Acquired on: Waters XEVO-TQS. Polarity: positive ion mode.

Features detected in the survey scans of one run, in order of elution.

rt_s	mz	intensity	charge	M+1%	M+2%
19	128.878	9.4e7	-	-	-
19	144.568	9.0e7	-	-	-
19	144.440	8.8e7	-	-	-
19	129.007	8.6e7	-	-	-
19	128.942	8.5e7	-	-	-
19	145.208	8.4e7	-	-	-
19	129.071	8.4e7	-	-	-
19	137.075	8.2e7	-	-	-
19	129.135	8.1e7	-	-	-
19	104.543	7.4e7	-	-	-
19	204.122	6.6e7	-	-	-
19	204.186	6.3e7	-	-	-
19	203.866	6.2e7	-	-	-
19	203.994	6.2e7	-	-	-
19	204.250	6.1e7	-	-	-
19	306.958	6.0e7	-	-	-
19	306.894	5.9e7	-	-	-
19	160.898	5.9e7	-	-	-
19	307.086	5.9e7	-	-	-
19	160.770	5.8e7	-	-	-
19	145.272	5.8e7	-	-	-
19	203.930	5.8e7	-	-	-
19	160.834	5.7e7	-	-	-
19	306.766	5.7e7	-	-	-
19	306.830	5.5e7	-	-	-
19	160.642	5.5e7	-	-	-
19	128.494	5.5e7	-	-	-
19	160.706	5.4e7	-	-	-
19	307.022	5.4e7	-	-	-
19	129.263	5.4e7	-	-	-
19	161.026	5.3e7	-	-	-
19	160.962	5.2e7	-	-	-
19	160.577	5.2e7	-	-	-
19	306.702	5.2e7	-	-	-
19	307.150	5.0e7	-	-	-
19	291.143	4.9e7	-	-	-
19	161.090	4.9e7	-	-	-
19	161.154	4.8e7	-	-	-
19	307.214	4.7e7	-	-	-
19	132.080	4.7e7	-	-	-
19	291.079	4.7e7	-	-	-
19	306.638	4.5e7	-	-	-
19	290.759	4.5e7	-	-	-
19	307.278	4.5e7	-	-	-
19	306.574	4.5e7	-	-	-
19	105.248	4.5e7	-	-	-
19	131.952	4.5e7	-	-	-
19	290.695	4.4e7	-	-	-
19	104.863	4.4e7	-	-	-
19	104.991	4.4e7	-	-	-
19	132.144	4.3e7	-	-	-
19	105.055	4.3e7	-	-	-
19	131.760	4.3e7	-	-	-
19	105.184	4.2e7	-	-	-
19	128.430	4.2e7	-	-	-
19	204.442	4.2e7	-	-	-
19	105.120	4.2e7	-	-	-
19	118.888	4.2e7	-	-	-
19	290.630	4.2e7	-	-	-
19	132.016	4.2e7	-	-	-
19	306.510	4.1e7	-	-	-
19	291.271	4.1e7	-	-	-
19	136.499	4.1e7	-	-	-
19	105.312	4.0e7	-	-	-
19	104.927	4.0e7	-	-	-
19	161.218	4.0e7	-	-	-
19	307.342	3.8e7	-	-	-
19	134.130	3.7e7	-	-	-
19	104.799	3.7e7	-	-	-
19	131.696	3.6e7	-	-	-
19	145.336	3.5e7	-	-	-
19	156.223	3.5e7	-	-	-
19	129.327	3.4e7	-	-	-
19	134.002	3.4e7	-	-	-
19	104.735	3.3e7	-	-	-
19	104.671	3.2e7	-	-	-
19	132.337	3.2e7	-	-	-
19	307.406	3.0e7	-	-	-
19	131.632	2.9e7	-	-	-
19	104.607	2.9e7	-	-	-
19	120.105	2.7e7	-	-	-
19	119.977	2.7e7	-	-	-
19	204.506	2.6e7	-	-	-
19	291.399	2.6e7	-	-	-
19	161.282	2.5e7	-	-	-
19	131.568	2.4e7	-	-	-
19	120.169	2.4e7	-	-	-
19	157.952	2.3e7	-	-	-
19	204.570	1.8e7	-	-	-
19	131.504	1.6e7	-	-	-
19	307.535	1.5e7	-	-	-
21	137.011	7.5e7	-	-	-
21	136.883	7.1e7	-	-	-
21	136.819	7.1e7	-	-	-
21	136.947	6.7e7	-	-	-
21	137.204	6.5e7	-	-	-
21	137.139	6.5e7	-	-	-
21	136.755	6.3e7	-	-	-
21	136.627	5.7e7	-	-	-
21	136.691	5.6e7	-	-	-
21	137.332	4.8e7	-	-	-
21	136.563	4.6e7	-	-	-
21	131.888	4.5e7	-	-	-
21	132.208	4.3e7	-	-	-
21	132.273	4.2e7	-	-	-
21	131.824	4.0e7	-	-	-
21	137.396	3.7e7	-	-	-
21	132.401	2.5e7	-	-	-
21	158.144	2.4e7	-	-	-
21	158.080	2.3e7	-	-	-
21	157.888	2.3e7	-	-	-
21	157.824	2.2e7	-	-	-
21	132.465	1.8e7	-	-	-
21	156.415	1.4e7	-	-	-
23	109.795	9.5e6	-	-	-
23	115.942	9.3e6	-	-	-
28	117.223	6.9e6	-	-	-
30	137.268	5.6e7	-	-	-
30	110.243	9.4e6	-	-	-
30	109.987	9.3e6	-	-	-
30	156.479	8.9e6	-	-	-
30	109.666	7.2e6	-	-	-
32	137.460	2.0e7	-	-	-
32	121.450	1.6e7	-	-	-
32	125.997	5.4e6	-	-	-
34	153.021	1.9e7	-	-	-
34	153.149	1.8e7	-	-	-
34	152.893	1.8e7	-	-	-
34	153.085	1.8e7	-	-	-
34	153.213	1.7e7	-	-	-
34	152.957	1.7e7	-	-	-
34	152.829	1.7e7	-	-	-
34	152.701	1.6e7	-	-	-
34	152.637	1.5e7	-	-	-
34	152.765	1.4e7	-	-	-
34	153.277	1.4e7	-	-	-
34	153.341	1.3e7	-	-	-
34	152.573	1.1e7	-	-	-
34	152.509	1.1e7	-	-	-
34	126.189	7.5e6	-	-	-
34	229.992	6.9e6	-	-	-
38	122.474	1.3e8	-	-	-
38	123.499	1.0e8	-	-	-
38	95.770	1.7e7	-	-	-
38	457.230	9.8e6	-	-	-
38	95.577	7.8e6	-	-	-
40	123.947	7.1e7	-	-	-
40	124.139	6.6e7	-	-	-
40	123.819	6.5e7	-	-	-
40	124.075	6.5e7	-	-	-
40	124.011	6.4e7	-	-	-
40	123.883	6.4e7	-	-	-
40	123.755	6.3e7	-	-	-
40	124.204	5.9e7	-	-	-
40	123.563	5.6e7	-	-	-
40	123.627	4.9e7	-	-	-
40	124.396	3.0e7	-	-	-
40	80.015	2.8e7	-	-	-
40	79.823	2.7e7	-	-	-
40	79.695	2.6e7	-	-	-
40	95.962	2.0e7	-	-	-
40	79.567	1.9e7	-	-	-
40	80.335	1.8e7	-	-	-
40	96.218	1.8e7	-	-	-
40	96.282	1.3e7	-	-	-
40	96.346	1.1e7	-	-	-
40	73.995	4.1e6	-	-	-
44	100.316	5.6e6	-	-	-
44	84.050	5.1e6	-	-	-
44	170.375	3.9e6	-	-	-
46	169.991	5.7e6	-	-	-
46	170.311	5.5e6	-	-	-
48	170.119	6.3e6	-	-	-
48	169.735	6.1e6	-	-	-
48	170.183	5.3e6	-	-	-
48	169.799	4.9e6	-	-	-
48	169.927	4.8e6	-	-	-
48	117.159	4.3e6	-	-	-
48	758.321	3.4e6	-	-	-
50	83.858	6.5e6	-	-	-
50	169.863	5.3e6	-	-	-
50	170.055	4.5e6	-	-	-
50	83.922	4.5e6	-	-	-
50	83.666	3.9e6	-	-	-
50	169.671	3.7e6	-	-	-
52	385.201	4.1e7	-	-	-
52	385.009	4.0e7	-	-	-
52	385.137	3.8e7	-	-	-
52	385.073	3.7e7	-	-	-
52	384.945	3.6e7	-	-	-
52	384.881	3.5e7	-	-	-
52	384.817	3.4e7	-	-	-
52	384.753	3.4e7	-	-	-
52	385.329	3.3e7	-	-	-
52	385.265	3.2e7	-	-	-
52	385.393	2.9e7	-	-	-
52	384.689	2.9e7	-	-	-
52	385.457	2.7e7	-	-	-
52	384.625	2.6e7	-	-	-
52	385.521	2.2e7	-	-	-
